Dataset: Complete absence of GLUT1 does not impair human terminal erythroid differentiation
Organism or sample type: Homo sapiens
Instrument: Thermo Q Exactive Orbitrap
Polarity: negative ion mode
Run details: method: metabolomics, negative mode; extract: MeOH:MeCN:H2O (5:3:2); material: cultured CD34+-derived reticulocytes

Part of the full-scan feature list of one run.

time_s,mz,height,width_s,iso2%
103,195.0657,8.4e3,3,-
103,149.0960,7.4e3,3,-
103,205.0862,6.2e3,3,-
103,207.1018,5.8e3,4,-
103,165.1274,5.6e3,2,-
103,162.9641,5.2e3,6,-
103,179.1068,4.9e3,4,-
103,146.9957,3.7e3,8,-
103,162.9301,3.1e3,5,-
104,149.0596,4.1e4,2,-
104,227.1284,3.7e4,4,-
104,239.1286,2.5e4,3,-
104,90.9320,1.1e4,19,-
104,207.1384,1.0e4,5,-
104,255.1233,1.0e4,5,-
104,192.9281,9.4e3,12,-
104,311.1500,4.6e3,4,-
104,187.1331,4.9e4,5,-
104,253.1443,4.6e4,5,-
104,225.0072,3.9e4,4,-
104,228.1601,3.5e4,2,-
104,309.1708,3.1e4,4,-
104,315.1815,2.7e4,2,-
104,224.0923,2.4e4,2,-
104,335.1015,1.6e4,3,-
104,195.1383,1.4e4,2,-
104,208.9603,1.3e4,19,-
104,209.1178,1.3e4,4,-
104,159.9782,9.9e3,9,-
104,183.1382,9.0e3,4,-
104,307.1550,8.6e3,3,-
104,141.1272,8.1e3,3,-
104,153.1274,7.4e3,3,-
104,299.1864,6.3e3,4,-
104,89.9242,5.8e3,11,-
104,176.9694,5.3e3,15,-
104,326.1692,4.8e3,3,-
104,152.9381,4.0e3,9,-
105,243.1599,5.4e4,2,-
105,225.1491,4.3e4,2,-
105,160.9379,2.3e4,19,-
105,76.9684,1.6e4,4,-
105,206.9439,1.4e4,17,-
105,744.1403,1.1e4,35,-
105,323.1497,1.1e4,3,-
105,223.1336,1.1e4,8,-
105,197.1539,8.9e3,6,-
105,253.1058,7.5e3,6,-
105,129.0029,6.7e3,12,-
105,226.9655,5.9e3,9,-
105,265.1434,5.6e3,3,-
105,341.1605,5.3e3,5,-
105,194.9235,4.1e3,8,-
105,596.1216,3.8e3,5,-
105,241.1442,7.6e4,3,-
105,277.1444,5.4e4,2,-
105,248.0797,3.5e4,2,-
105,227.9894,2.8e4,2,-
105,162.9670,1.6e4,10,-
105,157.0679,1.2e4,5,-
105,259.1549,1.1e4,5,-
105,297.1705,1.1e4,5,-
105,164.9262,8.2e3,8,-
105,263.1650,7.1e3,3,-
105,155.1430,6.2e3,4,-
105,256.9593,5.6e3,8,-
105,161.0628,5.2e3,3,-
105,248.9394,5.2e3,3,-
106,201.1125,4.7e4,3,-
106,267.1236,3.8e4,2,-
106,237.1494,3.6e4,3,-
106,84.9891,3.0e4,17,-
106,279.1600,2.2e4,6,-
106,325.1656,2.2e4,6,-
106,261.1528,1.3e4,3,-
106,295.1549,1.1e4,4,-
106,193.0863,1.1e4,6,-
106,255.1601,1.0e4,7,-
106,222.9761,1.0e4,37,-
106,279.1274,9.2e3,6,-
106,219.1021,7.6e3,2,-
106,108.0440,6.4e3,3,-
106,208.9393,6.4e3,9,-
106,138.9092,5.8e3,11,-
106,242.9432,4.4e3,9,-
106,191.9455,4.4e3,4,-
107,201.1488,3.7e4,3,-
107,209.1540,3.6e4,3,-
107,163.0753,3.2e4,3,-
107,211.1333,3.1e4,4,-
107,197.1176,2.1e4,5,-
107,92.9998,1.6e4,9,-
107,301.1208,1.1e4,2,-
107,177.0943,7.7e3,3,-
107,323.0302,5.6e3,6,-
107,144.1099,4.3e3,10,-
107,271.1913,4.2e3,3,-
107,199.1332,7.5e4,5,-
107,251.1286,3.4e4,2,-
107,221.1212,3.3e4,3,-
107,311.1865,2.3e4,2,-
107,175.0786,1.6e4,5,-
107,257.1756,8.7e3,6,-
107,176.9829,8.0e3,9,-
107,380.0506,8.0e3,5,-
107,100.0025,7.6e3,9,-
107,127.0387,6.0e3,11,-
107,171.0653,5.6e3,8,-
107,309.0497,5.4e3,6,-
107,139.0752,5.2e3,9,-
107,154.0610,3.5e3,3,-
108,300.0434,5.2e4,5,-
108,301.0408,3.9e4,6,-
108,353.0318,2.8e4,4,48
108,261.0595,2.8e4,6,-
108,249.1530,2.2e4,2,-
108,327.1636,1.8e4,4,-
108,163.0785,1.5e4,5,-
108,487.1483,9.9e3,4,-
108,375.0524,9.7e3,6,-
108,146.9818,9.1e3,9,-
108,262.9759,8.7e3,8,-
108,357.0031,8.6e3,4,-
108,321.0262,8.2e3,4,-
108,342.0003,6.7e3,5,-
108,323.0390,6.6e3,6,-
108,397.0212,6.4e3,4,-
108,145.0313,6.3e3,11,-
108,435.0192,5.7e3,4,-
108,337.0546,5.3e3,3,-
108,343.0625,5.3e3,4,-
108,408.9902,5.2e3,4,-
108,206.8971,5.1e3,8,-
108,283.1103,7.0e4,2,-
108,177.0910,4.9e4,2,-
108,367.0317,3.9e4,6,-
108,583.3601,3.8e4,2,-
108,377.0216,2.5e4,5,-
108,392.2209,2.4e4,2,-
108,157.0107,2.3e4,9,-
108,297.0363,2.1e4,6,-
108,381.0474,2.0e4,5,-
108,267.1603,2.0e4,5,-
108,325.1479,2.0e4,3,-
108,197.0783,1.5e4,2,-
108,461.1159,1.5e4,18,-
108,359.0111,1.2e4,4,-
108,164.0342,1.2e4,3,-
108,389.0682,1.2e4,5,-
108,329.1088,1.1e4,4,-
108,171.0263,1.0e4,7,-
108,153.0909,9.5e3,10,-
108,376.2257,8.6e3,5,-
108,375.0405,8.3e3,6,-
108,363.0607,6.8e3,4,-
108,125.0594,6.6e3,10,-
108,279.0481,6.5e3,4,-
108,238.0947,5.8e3,6,-
108,425.1315,5.8e3,3,-
108,355.0185,5.5e3,5,-
108,148.9485,5.0e3,10,-
108,207.9417,4.2e3,10,-
109,194.9050,5.0e4,11,-
109,321.0806,4.5e4,6,-
109,146.0235,4.0e4,11,-
109,307.0525,3.1e4,6,17
109,447.1341,3.0e4,2,-
109,141.0908,2.9e4,4,-
109,341.1796,2.0e4,4,-
109,194.9879,1.9e4,8,-
109,277.1807,1.7e4,10,-
109,341.0023,1.4e4,7,-
109,394.2362,1.4e4,3,-
109,118.9681,9.6e3,7,-
109,329.0469,9.5e3,5,-
109,340.0027,9.4e3,5,-
109,321.0684,8.1e3,6,-
109,209.0038,6.7e3,6,-
109,389.0139,5.9e3,4,-
109,289.1842,5.6e3,4,-
109,248.9600,5.6e3,8,-
109,159.0288,5.5e3,11,-
109,130.0860,5.3e3,13,-
109,389.0555,5.0e3,2,-
109,368.9764,6.5e4,1,-
109,128.9582,5.6e4,8,-
109,215.1102,5.4e4,3,-
109,135.0438,4.8e4,4,-
109,281.1756,3.4e4,2,-
109,261.1162,3.1e4,3,-
109,172.9569,3.1e4,9,-
109,76.9686,2.9e4,6,-
109,116.9710,2.8e4,7,-
109,101.0229,2.8e4,13,-
109,310.1637,2.3e4,2,-
109,92.9264,2.3e4,9,-
109,339.1633,2.2e4,3,-
109,94.9235,2.2e4,7,-
109,104.9523,2.1e4,8,-
109,264.1582,2.0e4,2,-
109,297.0650,1.5e4,7,-
109,215.1645,1.3e4,3,-
109,291.1598,1.1e4,3,-
109,195.9050,8.6e3,11,-
109,114.0182,7.9e3,10,-
109,134.9565,7.7e3,4,-
109,85.0279,7.6e3,7,-
109,99.0436,6.8e3,9,-
109,72.0075,6.1e3,16,-
109,142.0497,5.9e3,9,-
109,132.9451,5.4e3,4,-
110,161.0992,7.1e4,9,-
110,286.0829,6.5e4,6,-
110,287.0799,5.9e4,6,-
110,277.1444,5.4e4,2,-
110,102.9553,5.2e4,9,-
110,87.0072,3.5e4,10,-
110,119.9455,3.3e4,8,-
110,75.0072,2.3e4,13,-
110,276.0538,2.2e4,5,-
110,226.1808,2.0e4,2,-
110,180.9721,1.8e4,9,-
110,195.0443,1.2e4,13,-
110,152.9668,1.1e4,6,-
110,324.0552,9.4e3,6,-
110,169.0648,8.5e3,17,-
110,278.0509,8.2e3,5,-
110,118.9294,7.3e3,9,-
110,118.0284,6.8e3,11,-
110,101.9793,6.4e3,9,-
110,72.9915,5.5e3,6,-
110,130.9563,5.5e3,6,-
110,339.0027,5.3e4,6,-
110,554.3462,5.0e4,4,-
110,293.1430,4.2e4,2,-
110,593.1222,4.0e4,22,34
110,142.9739,3.7e4,6,-
110,143.0701,3.5e4,16,-
110,267.0725,3.5e4,5,-
110,329.2332,3.4e4,2,-
110,129.9744,3.3e4,8,-
110,150.0079,3.3e4,3,-
110,115.0386,3.2e4,14,-
110,183.0442,3.1e4,17,-
110,171.1380,2.6e4,16,-
110,213.0549,2.6e4,2,-
110,355.1949,2.5e4,3,-
110,301.0055,2.4e4,2,-
110,182.9877,2.3e4,5,-
110,199.1695,2.3e4,16,-
110,297.1171,2.3e4,2,-
110,287.0444,2.3e4,3,-
110,227.2011,2.1e4,13,-
110,530.3016,2.0e4,4,-
110,74.9893,1.9e4,3,-
110,743.1396,1.8e4,22,-
110,608.3184,1.8e4,4,-
110,302.0732,1.7e4,5,-
110,128.0339,1.7e4,12,-
110,277.0154,1.6e4,2,-
110,137.0231,1.6e4,11,-
110,201.9053,1.5e4,8,-
110,480.3092,1.5e4,5,-
110,233.0278,1.5e4,2,-
110,222.0655,1.4e4,5,-
110,117.0543,1.3e4,9,-
110,156.9897,1.2e4,6,-
110,622.3347,1.1e4,6,-
110,503.1083,1.1e4,5,-
110,557.3201,1.1e4,5,-
110,308.0658,9.7e3,6,-
110,163.0390,9.1e3,7,-
110,232.9243,8.5e3,13,-
110,556.3234,7.7e3,6,-
110,134.0234,7.6e3,3,-
110,163.9514,7.5e3,14,-
110,226.0065,7.5e3,2,-
110,159.0652,7.0e3,10,-
110,214.1523,7.0e3,5,-
110,343.1301,6.9e3,3,-
110,337.0178,6.3e3,4,-
110,303.1998,6.2e3,3,-
110,204.1103,6.0e3,4,-
110,322.0693,6.0e3,6,-
110,612.2609,6.0e3,4,-
110,521.0828,5.9e3,12,-
110,389.2365,5.3e3,5,-
110,140.9848,5.3e3,8,-
110,97.0644,4.6e3,5,-
111,253.0930,2.8e4,9,-
111,353.1793,2.1e4,3,-
111,295.1374,2.1e4,3,-
111,212.0452,1.9e4,2,-
111,131.0700,1.5e4,16,-
111,121.9426,1.2e4,9,-
111,103.0385,9.8e3,12,-
111,174.0008,8.8e3,8,-
111,73.0279,6.7e3,10,-
111,88.0024,6.5e3,11,-
111,462.1164,6.3e3,10,-
111,331.1302,6.1e3,3,-
111,84.0268,5.0e3,4,-
111,108.9005,5.0e3,8,-
111,99.0072,4.5e3,10,-
111,221.1214,6.7e4,2,-
111,378.2414,5.8e4,7,-
111,225.0072,5.8e4,3,-
111,299.0265,5.3e4,3,-
111,283.1373,5.2e4,2,-
111,242.0376,3.9e4,3,-
111,171.0189,3.3e4,14,-
111,243.0355,2.6e4,3,-
111,205.1066,2.3e4,9,-
111,162.0186,1.8e4,17,-
111,154.9462,1.2e4,9,-
111,90.0262,1.2e4,13,-
111,174.8862,1.1e4,8,-
111,185.1537,1.1e4,13,-
111,184.9150,1.0e4,9,-
111,122.0233,1.0e4,14,-
111,300.0256,9.1e3,3,-
111,113.0229,8.4e3,7,-
111,273.0751,7.4e3,5,-
111,137.0343,4.4e3,12,-
112,146.9647,5.9e4,7,-
112,345.0498,4.9e4,8,-
112,281.2484,3.4e4,6,-
112,329.1148,2.0e4,2,-
112,295.0857,1.5e4,9,-
112,256.2360,1.5e4,17,-
112,211.1265,1.4e4,13,-
112,263.1284,1.3e4,3,-
112,88.0388,1.3e4,9,-
112,145.0606,1.3e4,9,-
112,359.0657,1.3e4,7,-
112,349.2041,1.2e4,8,-
112,281.1433,1.2e4,5,-
112,194.0449,1.2e4,2,-
112,373.2416,9.4e3,11,-
112,111.0185,8.2e3,11,-
112,216.0127,8.1e3,11,-
112,213.1854,7.1e3,11,-
112,116.0339,6.9e3,10,-
112,179.0551,6.7e3,12,-
112,406.2716,6.1e3,7,-
112,190.0138,6.0e3,11,-
112,355.2312,5.6e3,6,-
112,215.0321,4.9e3,5,-
112,271.1089,4.2e4,2,-
112,155.0702,2.8e4,3,-
112,395.2390,6.6e3,5,-
112,273.1708,5.9e3,2,-
112,251.1126,5.8e3,8,-
112,219.0870,4.9e3,2,-
113,365.1402,7.5e4,2,-
113,231.1749,5.2e4,2,-
113,239.0668,4.5e4,2,-
113,307.1585,3.8e4,2,-
113,309.1530,3.7e4,2,-
113,253.1442,2.3e4,2,-
113,382.1301,2.2e4,2,-
113,371.0843,9.0e3,5,-
113,277.0930,8.7e3,3,-
113,566.3461,6.6e4,4,-
113,323.1064,5.0e4,2,-
113,169.0859,4.6e4,3,-
113,365.0730,4.4e4,2,-
113,385.1871,4.4e4,1,-
113,347.1509,3.5e4,2,-
113,125.0957,3.1e4,3,-
113,283.1033,2.9e4,9,-
113,619.2883,2.2e4,2,-
113,580.3618,1.6e4,4,-
113,335.0211,1.3e4,6,-
113,79.9548,1.3e4,7,-
113,422.2681,1.2e4,2,-
113,478.1980,1.2e4,2,-
113,417.2302,9.0e3,6,-
113,470.3483,5.3e3,4,-
113,305.0794,6.3e4,2,-
113,303.1212,5.5e4,2,-
113,279.0767,4.5e4,2,-
113,321.1741,3.8e4,2,-
113,305.0323,3.1e4,9,-
113,243.0998,3.1e4,2,-
113,259.0739,2.3e4,2,-
113,306.0958,2.2e4,2,-
113,295.0505,2.1e4,2,-
113,235.0972,2.0e4,3,-
113,191.1068,1.2e4,5,-
114,411.0937,7.3e4,2,-
114,507.2725,6.9e4,2,-
114,396.1458,6.2e4,2,-
114,323.1684,6.1e4,2,-
114,291.1999,5.6e4,2,-
114,369.1271,5.6e4,2,-
114,555.2732,4.5e4,2,-
114,321.2102,4.2e4,2,-
114,261.0254,3.9e4,10,-
114,351.1195,3.4e4,1,-
